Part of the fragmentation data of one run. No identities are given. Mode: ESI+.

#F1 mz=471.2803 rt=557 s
    102.0639/330
    116.0820/385
    120.0925/521
    129.0783/244
    130.0616/168
    130.0804/119
    140.0876/99
    148.0733/780
    155.0906/94
    155.1271/76
    181.1131/421
    183.1242/133
    185.0720/103
    197.1474/999
    198.1481/251
    201.1389/74
    209.1124/281
    210.2075/91
    211.1245/115
    213.1415/872
    214.1348/104
    214.1791/80
    225.1448/188
    231.1333/264
    244.1474/83
    247.1105/99
    247.1467/738
    249.1191/123
    260.1106/75
    263.1607/281
    264.1510/99
    290.1028/92
    296.2177/127
    310.1810/96
    324.1111/101
    324.2281/106

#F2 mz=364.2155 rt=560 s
    97.0142/54
    98.1023/48
    118.0614/71
    120.0905/195
    125.0981/62
    128.0565/63
    135.0410/140
    135.0625/66
    148.9956/49
    152.0697/999
    153.0512/57
    153.0689/83
    156.1124/54
    161.1189/51
    165.0092/94
    165.1132/48
    167.0971/54
    174.0576/57
    175.0701/70
    192.1653/49
    197.1528/70
    199.0912/75
    204.1002/53
    205.1120/109
    206.1116/69
    217.0891/57
    218.1104/54
    222.0967/50
    230.0655/55
    251.1222/118
    265.1408/259
    265.2055/58
    266.1461/73
    292.1153/49
    300.0634/50
    362.1976/54

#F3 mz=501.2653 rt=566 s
    102.0637/385
    130.0619/335
    131.0610/58
    148.0746/361
    149.0763/45
    150.0534/52
    165.0766/54
    182.0968/46
    185.0950/77
    188.0939/82
    195.0893/57
    197.1458/840
    198.1474/67
    199.0898/47
    213.1107/93
    213.1792/76
    214.1046/63
    216.1224/45
    223.0935/112
    225.1470/227
    231.1360/74
    232.1067/48
    241.1045/827
    242.1047/112
    243.1707/57
    245.0659/54
    259.1161/999
    260.1142/81
    277.1261/52
    279.1400/112
    280.1774/87
    293.1808/64
    306.1443/60
    346.1077/45
    354.1938/74
    501.2676/46

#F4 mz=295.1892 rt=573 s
    95.0931/75
    103.0618/50
    106.0706/46
    107.0588/64
    110.0831/40
    111.0568/53
    120.0853/47
    121.0256/51
    127.0493/44
    130.0607/96
    132.0712/48
    135.0985/52
    146.0712/133
    159.0966/44
    165.0834/43
    175.0835/52
    180.0547/157
    182.0953/999
    183.0476/60
    183.1020/42
    188.1346/52
    191.1310/41
    192.0681/50
    196.1131/51
    206.0808/47
    207.0647/47
    208.0896/52
    214.0379/47
    224.7479/45
    249.1746/93
    251.1865/43
    252.0911/43
    258.0867/56
    258.9997/59
    277.1740/117
    295.1873/923

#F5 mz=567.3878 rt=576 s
    182.0945/104
    196.1119/85
    263.1613/134
    295.1901/999
    296.1942/170
    297.1933/20
    360.2233/166

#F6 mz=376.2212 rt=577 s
    98.0699/36
    103.0617/78
    104.0695/36
    107.0576/49
    112.1234/32
    116.0828/52
    120.0905/999
    121.0980/67
    131.0605/35
    135.0902/615
    136.0739/31
    136.0918/35
    138.0822/55
    138.1059/68
    146.0298/32
    148.0717/43
    149.0645/32
    155.1330/72
    156.1250/38
    159.1067/35
    165.1614/32
    166.1063/112
    176.0833/40
    183.1276/461
    184.1344/50
    189.0620/33
    202.1066/76
    203.1005/45
    206.1056/42
    208.1239/32
    209.1314/207
    210.1333/33
    231.1324/34
    232.1328/32
    319.1591/68
    358.0600/33

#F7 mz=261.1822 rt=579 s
    103.0631/101
    105.0773/87
    113.0438/54
    114.0546/23
    114.1011/61
    117.0721/21
    120.0909/999
    121.0926/55
    129.0835/21
    132.0903/35
    144.0918/20
    146.1100/40
    148.0881/23
    170.1152/60
    188.1596/405
    189.1638/46
    216.1561/191
    233.1837/69
    261.1821/73

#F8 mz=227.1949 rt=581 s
    95.0785/48
    98.1029/238
    105.0081/49
    108.0926/53
    112.1234/107
    113.0461/85
    114.0994/369
    114.9714/54
    115.1047/52
    120.0908/69
    126.0992/65
    136.0294/45
    140.0827/46
    140.1213/42
    144.1311/56
    150.0721/56
    154.1724/999
    155.1750/131
    156.1781/64
    158.0382/56
    158.0967/78
    164.1560/112
    171.0350/57
    178.0439/80
    180.1256/47
    182.1698/707
    183.1720/82
    183.2074/43
    184.1120/53
    184.1782/43
    197.1099/56
    199.1398/51
    199.1943/266
    211.0145/61
    212.0557/130
    227.1934/300

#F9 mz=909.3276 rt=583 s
    97.0356/24
    98.9945/126
    118.0661/26
    127.0446/53
    145.0604/73
    163.0540/31
    187.0847/27
    225.0346/91
    243.0459/999
    244.0531/64
    261.0657/70
    266.0706/28
    271.1882/24
    285.0600/41
    293.2011/29
    311.1692/28
    320.0587/26
    346.1217/24
    403.2350/39
    405.1134/394
    406.1160/34
    408.1942/31
    432.2024/26
    435.3076/25
    451.2292/27
    508.2202/28
    567.1701/65
    568.2037/43
    576.7937/24
    600.1620/24
    633.3127/30
    719.7343/31
    734.9205/27
    765.1534/25
    776.7949/25
    907.3734/26

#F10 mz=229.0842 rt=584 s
    97.0724/27
    97.1077/39
    98.1040/27
    99.0140/30
    104.0597/26
    106.0712/32
    107.1001/32
    108.0536/207
    115.0987/29
    125.0768/67
    131.0258/52
    132.1015/32
    140.0622/51
    144.1076/26
    148.1042/26
    149.1411/49
    150.0755/25
    154.1693/45
    155.0716/32
    156.0973/47
    158.0408/325
    159.1276/45
    160.0308/53
    165.0638/26
    167.0495/29
    167.1602/24
    170.0410/27
    182.0614/26
    186.0847/27
    187.0778/37
    212.0565/999
    212.1773/32
    213.0571/186
    214.0546/42
    227.2102/27
    229.0833/102

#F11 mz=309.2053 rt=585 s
    103.0590/63
    107.0943/122
    111.0532/80
    119.1007/84
    120.0887/190
    121.0839/82
    122.0850/97
    127.0459/78
    135.9938/63
    137.1083/66
    145.1136/80
    146.0776/77
    150.1275/72
    151.0854/98
    155.0501/98
    155.0899/70
    165.1129/74
    166.0738/77
    169.1112/62
    179.1281/68
    183.0438/61
    194.0409/65
    196.1110/986
    197.1138/93
    206.0292/94
    206.1665/67
    208.1135/57
    213.2249/67
    217.1880/60
    237.1402/101
    262.1839/58
    263.1386/103
    265.1777/60
    295.1733/87
    307.1804/109
    309.2061/999

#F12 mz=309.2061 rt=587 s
    103.0464/67
    107.0568/64
    111.0546/53
    120.0935/133
    122.0734/60
    123.0247/51
    134.0688/61
    149.0730/52
    149.1229/106
    151.1295/46
    155.0454/50
    155.0901/49
    156.0696/53
    156.0893/62
    163.0640/55
    173.0818/46
    177.1192/69
    179.0561/58
    183.0484/49
    185.0894/48
    195.9991/47
    196.1115/999
    197.1195/77
    209.1051/73
    219.0968/47
    219.1986/47
    220.1412/53
    239.1630/46
    241.0421/47
    248.0271/50
    262.2018/54
    263.1989/52
    264.2972/49
    292.2922/54
    307.2370/51
    309.2086/621

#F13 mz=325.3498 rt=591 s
    95.0956/95
    97.1117/43
    108.0999/40
    109.1135/34
    121.1069/46
    131.0659/35
    135.1255/68
    139.1283/33
    140.0857/34
    149.1128/42
    151.1291/53
    166.0687/35
    170.2151/33
    187.1705/34
    188.0872/37
    195.1178/38
    196.1944/38
    211.0793/45
    212.2609/39
    219.2278/117
    232.1252/33
    237.2481/136
    238.2580/35
    239.1158/32
    239.1492/35
    266.2414/42
    266.2729/86
    280.1940/48
    281.1548/39
    293.1527/46
    300.0883/38
    308.3208/999
    309.1735/43
    309.3230/363
    310.3346/53
    325.3529/149

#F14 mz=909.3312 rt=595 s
    97.0252/32
    98.9920/170
    134.9979/31
    145.0614/52
    167.0218/27
    183.0998/26
    189.1025/40
    195.0168/66
    211.1574/27
    225.0357/116
    243.0487/999
    244.0468/48
    253.1288/25
    261.0574/72
    291.1478/25
    292.0835/27
    315.9986/25
    353.2792/29
    385.1661/25
    387.1098/37
    395.8334/26
    405.1163/235
    412.1330/25
    471.0328/25
    471.1978/31
    534.3244/27
    545.1976/28
    567.1691/26
    571.7515/27
    580.2350/27
    586.2917/28
    591.2776/27
    636.9327/29
    729.2402/53
    775.2075/29
    895.3999/26

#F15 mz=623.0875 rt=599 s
    126.0020/34
    269.9591/36
    287.9717/37
    289.9690/60
    290.9494/52
    291.9602/34
    329.9879/34
    331.9846/107
    351.9904/38
    353.9849/48
    394.0054/152
    396.0048/43
    414.0138/117
    416.0113/111
    456.0247/127
    458.0282/41
    476.0322/203
    478.0305/286
    479.0346/42
    540.0522/780
    541.0592/71
    558.0630/253
    559.0748/40
    623.0861/999

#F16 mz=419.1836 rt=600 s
    107.0284/50
    111.0530/49
    111.0870/57
    114.0609/71
    121.0391/45
    129.0653/60
    129.1101/86
    130.0966/141
    136.0133/63
    137.0360/999
    138.0786/46
    139.0634/45
    147.1264/289
    180.1171/59
    189.0924/92
    197.0607/59
    207.0982/48
    208.0938/61
    212.1026/47
    217.0971/47
    218.1403/70
    220.1131/147
    271.1171/45
    282.9936/54
    283.1558/479
    286.0744/52
    290.1337/50
    291.1987/52
    292.0447/57
    298.0750/50
    300.2885/55
    307.1831/62
    316.1825/46
    320.2859/48
    328.1555/68
    374.1145/53

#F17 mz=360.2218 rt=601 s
    103.0642/48
    109.0637/90
    120.0909/52
    128.0526/59
    140.0782/46
    142.0730/58
    144.0484/61
    144.0944/143
    146.0753/186
    153.0564/44
    156.0951/51
    159.1062/101
    170.0854/48
    173.1458/59
    177.0773/54
    182.1366/58
    184.0821/47
    184.0991/56
    184.1151/64
    188.0879/999
    189.0847/116
    193.0414/56
    197.0981/49
    204.1404/79
    212.1551/47
    214.0745/48
    224.0890/45
    236.1641/46
    241.2189/50
    247.1362/53
    260.0947/51
    264.1570/64
    274.1747/51
    315.2229/49
    323.2037/58
    341.0427/55

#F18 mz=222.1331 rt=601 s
    98.9894/227
    120.0901/999
    133.0273/165
    136.1097/143
    151.1035/139
    166.0998/147
    175.0937/217
    191.0207/517
    192.1868/145
    193.0158/159
    205.1369/167
    207.0493/366
    209.0269/798
    210.0275/167
    215.0062/141
    217.1064/159

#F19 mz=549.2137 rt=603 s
    130.0452/51
    130.0910/50
    134.9152/62
    145.0845/51
    148.0629/100
    154.0959/50
    158.1001/138
    159.1047/89
    160.1053/48
    164.0589/73
    188.0879/634
    198.9872/48
    205.1204/56
    216.9997/304
    221.1666/50
    233.0632/55
    239.1227/48
    251.0698/60
    270.1808/50
    277.9635/68
    279.9640/77
    280.9725/85
    281.9665/104
    283.9724/108
    300.0802/999
    301.0862/253
    302.0783/137
    325.9569/67
    333.2228/171
    334.2354/53
    372.1258/66
    503.2063/91
    504.2109/73
    507.2401/87
    547.3480/51
    549.2136/169

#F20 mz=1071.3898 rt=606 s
    98.9892/82
    174.0556/32
    225.0344/33
    228.1215/29
    235.1097/33
    238.0944/35
    243.0483/999
    244.0442/45
    245.0534/46
    261.0584/102
    282.1313/28
    404.1704/37
    405.1147/313
    406.1374/36
    456.2750/33
    503.1645/29
    533.2341/37
    549.2225/30
    551.2386/34
    558.2381/31
    567.1652/59
    567.2052/64
    568.1841/53
    569.1835/44
    570.1973/34
    585.2016/49
    611.3115/28
    622.2045/33
    681.4852/29
    729.2506/47
    750.2889/33
    769.2204/29
    780.3965/29
    804.2192/30
    816.3228/31
    969.0510/32

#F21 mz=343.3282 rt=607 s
    95.0959/69
    96.0858/51
    97.0042/44
    109.1096/63
    113.0703/50
    113.1166/43
    114.1216/39
    116.0787/33
    120.0676/34
    123.1244/32
    126.0647/38
    128.1021/33
    129.0652/64
    130.0588/32
    141.1152/125
    144.0945/45
    168.1591/45
    169.0915/32
    175.0332/43
    183.1885/66
    186.0916/40
    192.0199/33
    194.1152/37
    196.1187/31
    196.1536/32
    211.1321/131
    212.1309/35
    214.0889/34
    220.1214/34
    226.2393/45
    227.1524/36
    240.2524/999
    241.2562/190
    302.1209/41
    319.2242/37
    327.1231/37

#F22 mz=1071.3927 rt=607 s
    98.9932/84
    140.0814/53
    145.0604/76
    188.0811/42
    225.0393/85
    229.1734/49
    243.0462/999
    310.1372/49
    317.2149/48
    379.1433/44
    394.1914/41
    404.1567/58
    405.1116/446
    437.1927/43
    439.1485/49
    462.0421/45
    485.0689/44
    486.2115/53
    487.0916/41
    496.2964/53
    497.0022/48
    503.3441/48
    519.2711/58
    567.1823/243
    591.0670/50
    633.2858/46
    654.1669/43
    673.1091/47
    682.3548/42
    684.3586/41
    712.3447/53
    729.2380/78
    730.4058/44
    792.7948/49
    840.0749/44
    957.4261/48

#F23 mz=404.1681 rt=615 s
    95.0914/66
    97.0415/66
    98.9925/59
    109.1121/54
    116.0787/57
    120.0963/102
    123.1248/87
    136.0726/999
    137.0164/80
    137.0766/62
    137.1123/50
    140.1276/63
    144.0741/105
    158.0163/49
    159.0944/54
    164.1277/46
    165.0108/120
    169.0769/97
    169.1378/49
    170.9627/48
    174.9666/46
    188.0932/61
    194.1318/56
    202.9638/53
    205.0809/47
    207.9988/46
    213.0330/195
    213.1389/47
    238.1368/54
    283.2745/57
    288.2680/50
    292.2577/49
    299.2829/49
    322.2618/48
    354.1011/75
    390.2678/49

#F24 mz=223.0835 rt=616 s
    106.0737/79
    119.0072/57
    132.0945/83
    149.0527/78
    150.0745/94
    151.0347/56
    154.0065/49
    157.0139/61
    165.0059/49
    165.0381/76
    166.0362/59
    169.0480/184
    171.0276/92
    178.0596/69
    179.1499/50
    180.9962/65
    181.1449/108
    189.0358/57
    191.0160/593
    192.0215/203
    193.0108/185
    195.0056/78
    196.9905/94
    206.9374/47
    207.0507/699
    207.1449/66
    208.0508/148
    209.0291/999
    210.0280/92
    211.0075/52
    211.0338/68

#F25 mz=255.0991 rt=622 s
    98.1046/54
    109.1107/58
    135.9845/77
    137.0440/92
    139.0852/108
    144.1162/85
    155.0748/88
    157.0666/73
    157.0870/60
    164.1052/77
    167.1029/75
    180.9022/61
    181.0913/815
    182.0887/56
    191.0015/56
    191.0690/65
    195.1562/76
    203.1677/87
    209.0858/370
    210.0913/56
    211.0948/66
    226.9781/73
    227.1015/999
    227.1954/79
    228.1050/170
    238.1086/62
    255.0980/99

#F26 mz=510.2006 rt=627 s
    120.0878/86
    125.0581/55
    135.9184/51
    147.0491/54
    167.0587/54
    210.2028/67
    214.9519/63
    216.9983/404
    227.1395/54
    229.0410/54
    237.0825/70
    241.0975/57
    242.9711/54
    248.2015/83
    249.1604/50
    251.1691/54
    259.1609/67
    259.9628/110
    262.0724/55
    294.1328/52
    294.2091/190
    296.1475/58
    300.0801/999
    317.1038/149
    341.1759/63
    349.2517/59
    352.1756/64
    364.1194/86
    382.1639/50
    388.1133/54
    394.1848/55
    447.1617/54
    448.3798/64
    464.1877/121
    508.2588/66
    510.2000/85

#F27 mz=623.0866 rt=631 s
    245.9582/49
    269.9594/48
    287.9727/35
    289.9678/107
    290.9538/47
    291.9642/36
    311.9727/41
    329.9888/37
    331.9825/180
    333.9801/51
    351.9911/109
    352.9753/41
    353.9852/51
    394.0070/164
    395.9971/55
    414.0131/138
    416.0086/113
    456.0280/169
    458.0203/61
    476.0348/230
    478.0315/274
    479.0227/39
    540.0530/837
    541.0599/88
    558.0628/252
    559.0687/37
    602.0736/33
    621.4747/104
    623.0862/999

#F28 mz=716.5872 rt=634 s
    97.1086/57
    132.0733/69
    151.1605/51
    156.0365/53
    163.1603/89
    169.1802/53
    209.1227/64
    216.1206/54
    223.1131/58
    225.1724/52
    261.0701/66
    263.2165/52
    265.2736/66
    266.1608/57
    266.2855/50
    280.2921/58
    318.0822/51
    332.0927/54
    333.1797/54
    342.1133/49
    351.1702/58
    352.1555/58
    373.2296/79
    383.1709/53
    384.2029/51
    385.2130/68
    404.3254/56
    419.2050/60
    421.3038/51
    427.1676/50
    439.2453/59
    575.5585/999
    576.5629/291
    577.5765/330
    578.5861/117
    653.5463/75

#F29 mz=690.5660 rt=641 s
    97.1119/61
    109.1134/39
    111.0858/34
    113.1092/21
    121.1107/35
    123.1250/40
    137.0699/22
    137.1475/48
    219.2313/49
    220.2342/29
    221.2455/29
    237.2384/75
    239.2569/93
    275.1734/21
    280.2862/92
    311.2875/103
    313.2997/67
    365.1742/29
    398.1334/24
    454.3306/25
    533.0725/23
    547.5178/226
    548.5268/142
    549.5347/999
    550.5379/406
    551.5376/161

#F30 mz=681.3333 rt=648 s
    105.0810/38
    139.0868/32
    153.0721/71
    162.1070/34
    173.1105/32
    193.1104/32
    207.1158/43
    235.1432/31
    243.0397/33
    261.1489/32
    267.1188/33
    268.1289/31
    293.0931/31
    301.2779/36
    308.2332/39
    315.1446/32
    324.3042/34
    339.0813/32
    351.2449/48
    353.2728/32
    355.1627/31
    367.2346/40
    369.2866/37
    377.3179/31
    434.2010/40
    451.2274/45
    537.5429/40
    545.3208/52
    589.3023/42
    591.3210/145
    622.0811/35
    635.3138/32
    677.4958/36
    679.5128/75
    679.5459/68
    681.3334/999

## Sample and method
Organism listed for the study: Colostethus panamansis
Acquired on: maXis
Run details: setting: dorsal skin; extract: ethyl acetate; medium: R2A broth
Project: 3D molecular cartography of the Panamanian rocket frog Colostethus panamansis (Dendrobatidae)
